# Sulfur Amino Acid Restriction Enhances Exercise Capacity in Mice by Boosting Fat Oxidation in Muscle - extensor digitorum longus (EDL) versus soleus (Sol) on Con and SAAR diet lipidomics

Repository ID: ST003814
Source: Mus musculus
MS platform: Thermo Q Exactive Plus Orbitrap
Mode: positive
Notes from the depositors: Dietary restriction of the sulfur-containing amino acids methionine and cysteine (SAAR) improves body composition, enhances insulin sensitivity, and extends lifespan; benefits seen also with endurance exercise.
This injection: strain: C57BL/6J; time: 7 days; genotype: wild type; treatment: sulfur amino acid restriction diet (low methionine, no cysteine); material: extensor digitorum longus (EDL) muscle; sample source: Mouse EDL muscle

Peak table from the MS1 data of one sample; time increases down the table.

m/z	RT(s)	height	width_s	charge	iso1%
354.242	488	3.5e5	7	-	-
372.289	488	3.4e5	13	-	-
421.367	488	3.4e5	15	-	-
418.273	488	3.2e5	6	-	-
554.441	488	3.1e5	105	-	-
534.296	488	3.1e5	7	-	-
336.289	488	2.9e5	14	-	-
321.182	488	2.8e5	8	-	-
502.373	489	2.2e6	14	1	29
482.420	489	7.0e5	64	1	31
255.174	489	6.8e5	26	-	-
389.304	489	3.4e5	151	-	-
790.587	489	2.8e5	10	-	-
430.258	489	2.7e5	10	-	-
722.447	491	6.6e5	21	1	51
405.297	491	4.2e5	40	-	-
626.514	491	3.9e5	11	-	-
892.481	491	2.9e5	35	-	-
631.469	492	2.3e6	13	1	50
583.364	492	1.4e6	10	1	35
627.390	492	1.3e6	10	1	37
597.380	492	1.1e6	10	1	38
609.379	492	1.0e6	10	1	38
538.314	492	4.7e5	18	-	-
349.294	492	4.4e5	11	-	-
746.562	492	3.1e5	32	-	-
366.321	492	2.8e5	7	-	-
297.184	494	1.3e6	13	1	20
611.395	494	3.8e5	8	-	-
458.347	495	1.6e6	15	1	28
704.436	495	1.2e6	10	1	39
370.214	495	9.2e5	10	-	-
364.320	495	6.9e5	21	-	-
622.371	495	6.3e5	14	1	35
702.536	495	4.7e5	17	-	-
430.295	495	4.7e5	10	-	-
324.289	495	3.8e5	24	-	-
430.388	495	3.5e5	22	-	-
919.537	495	3.5e5	38	1	49
372.211	495	2.8e5	7	-	-
299.141	495	2.7e5	6	-	-
711.407	495	2.7e5	24	-	-
380.258	496	1.5e6	10	1	28
400.378	496	1.4e6	10	1	19
291.268	496	1.0e6	14	-	-
369.383	496	1.0e6	17	-	-
265.252	496	1.0e6	36	1	24
322.274	496	1.0e6	14	-	-
312.362	496	9.9e5	22	-	-
351.289	496	9.7e5	22	1	21
380.323	496	7.2e5	17	-	-
466.425	496	7.1e5	25	1	31
452.409	496	6.9e5	18	1	30
606.376	496	6.7e5	14	1	41
355.187	496	4.4e5	10	-	-
463.302	496	4.0e5	14	-	-
270.193	496	3.3e5	13	-	-
435.346	496	3.2e5	57	-	-
540.366	496	3.1e5	7	-	-
538.446	496	2.7e5	117	-	-
297.159	498	2.3e6	8	1	23
730.567	498	1.6e6	10	1	39
441.188	498	1.3e6	10	1	20
462.306	498	1.2e6	8	-	-
504.353	498	1.1e6	10	1	26
269.138	498	1.1e6	10	-	-
452.373	498	8.6e5	17	1	37
420.259	498	6.3e5	8	-	-
334.295	498	5.7e5	42	-	-
724.499	498	5.6e5	8	-	-
900.523	498	4.0e5	36	-	-
532.258	498	3.8e5	11	-	-
608.392	498	3.4e5	8	-	-
492.316	498	3.4e5	8	-	-
424.378	498	3.3e5	24	-	-
343.211	498	3.2e5	7	-	-
434.274	498	2.9e5	7	-	-
327.289	498	2.7e5	31	-	-
267.174	499	1.8e6	11	1	22
414.321	499	1.0e6	14	-	-
658.509	499	7.5e5	14	1	44
622.407	499	5.6e5	13	1	39
624.387	499	5.3e5	18	-	-
620.391	499	4.8e5	17	1	43
632.391	499	4.7e5	11	-	-
843.583	499	3.7e5	7	-	-
666.434	499	3.2e5	18	-	-
283.263	500	1.1e6	66	-	-
314.268	500	6.3e5	10	-	-
571.237	500	5.2e5	10	-	-
397.295	500	3.3e5	20	-	-
402.321	500	3.2e5	22	-	-
478.425	500	3.2e5	18	-	-
298.245	500	3.0e5	8	-	-
396.347	500	3.0e5	22	-	-
425.362	500	2.8e5	48	-	-
498.346	502	1.8e6	8	-	-
519.325	502	8.5e5	10	-	-
646.407	502	8.3e5	15	1	44
475.297	502	7.8e5	17	-	-
419.276	502	4.6e5	14	-	-
337.191	502	3.0e5	8	-	-
716.449	502	3.0e5	17	-	-
333.276	503	1.7e6	10	1	21
285.185	503	1.5e6	11	1	28
293.283	503	5.3e5	11	-	-
409.367	503	3.2e5	10	-	-
315.231	503	3.0e5	36	-	-
799.557	503	2.7e5	8	-	-
426.394	505	1.0e6	17	1	29
410.399	505	8.7e5	10	-	-
386.305	505	8.2e5	13	-	-
275.273	505	5.3e5	11	-	-
356.352	505	4.4e5	10	-	-
496.399	505	4.0e5	38	-	-
480.345	506	1.3e6	11	1	24
482.360	506	6.8e5	10	-	-
490.316	506	4.4e5	11	-	-
449.362	506	3.7e5	15	-	-
788.609	506	3.6e5	11	-	-
323.257	506	2.9e5	39	-	-
512.431	507	5.3e5	113	-	-
370.295	507	5.1e5	15	-	-
336.326	507	5.0e5	15	-	-
472.399	507	3.7e5	94	-	-
429.318	507	3.6e5	14	-	-
777.544	507	3.1e5	10	2	93
564.329	507	2.7e5	18	-	-
424.363	509	2.5e6	13	1	18
570.457	509	1.4e6	15	1	31
510.355	509	1.1e6	13	1	24
412.320	509	3.7e5	18	-	-
407.336	509	3.7e5	13	-	-
363.286	510	1.5e6	11	1	18
706.452	510	1.0e6	13	1	43
403.318	510	7.5e5	13	1	30
305.283	510	6.3e5	11	-	-
480.308	510	6.2e5	13	-	-
383.351	510	6.1e5	13	-	-
341.247	510	4.4e5	63	-	-
504.368	510	3.0e5	10	-	-
323.198	512	2.5e6	15	1	20
480.441	512	1.8e6	13	1	32
468.441	512	1.7e6	13	1	35
363.325	512	1.3e6	13	1	23
398.362	512	1.1e6	14	1	26
884.528	512	5.8e5	45	-	-
330.242	512	4.3e5	10	-	-
902.539	513	2.2e6	48	1	53
313.216	513	2.1e6	18	1	23
372.230	513	2.1e6	13	1	20
269.190	513	2.0e6	13	1	21
342.308	513	1.5e6	34	-	-
482.456	513	7.1e5	17	1	36
393.336	513	5.9e5	21	-	-
860.492	513	3.5e5	55	-	-
633.485	513	3.0e5	25	-	-
733.517	513	2.8e5	10	2	83
271.242	514	2.5e6	20	1	22
400.321	514	1.4e6	21	1	24
650.439	514	8.8e5	18	1	34
407.371	514	7.5e5	21	-	-
265.195	514	7.0e5	11	-	-
385.292	514	5.5e5	11	-	-
310.237	514	5.5e5	10	-	-
346.274	514	4.9e5	17	-	-
711.504	514	3.5e5	10	2	66
374.305	514	3.4e5	29	-	-
526.431	516	1.8e6	14	1	30
438.297	516	1.7e6	10	1	19
363.310	516	1.3e6	13	1	19
380.337	516	1.2e6	13	-	-
465.393	516	4.6e5	13	-	-
433.329	516	3.4e5	18	-	-
375.325	516	3.0e5	20	-	-
660.423	516	2.9e5	18	-	-
689.491	516	2.8e5	8	2	100
537.879	517	7.0e5	20	-	-
437.362	517	4.0e5	66	-	-
490.249	517	3.8e5	10	-	-
453.393	517	3.7e5	14	-	-
885.531	517	3.0e5	43	-	-
329.245	519	2.3e6	20	1	23
451.378	519	6.9e5	15	1	35
510.452	519	6.5e5	21	1	30
411.346	519	4.2e5	17	-	-
385.378	519	2.9e5	10	-	-
667.478	519	2.8e5	11	2	97
253.252	520	1.4e6	31	1	20
344.315	520	7.6e5	15	-	-
690.457	520	6.4e5	11	1	52
337.154	520	4.4e5	8	-	-
500.431	520	3.8e5	56	-	-
428.279	520	3.4e5	10	-	-
716.551	520	3.3e5	15	-	-
384.383	520	3.0e5	18	-	-
672.423	520	2.7e5	17	-	-
299.258	522	2.3e6	31	1	21
380.352	522	1.9e6	17	1	24
416.337	522	1.6e6	17	1	24
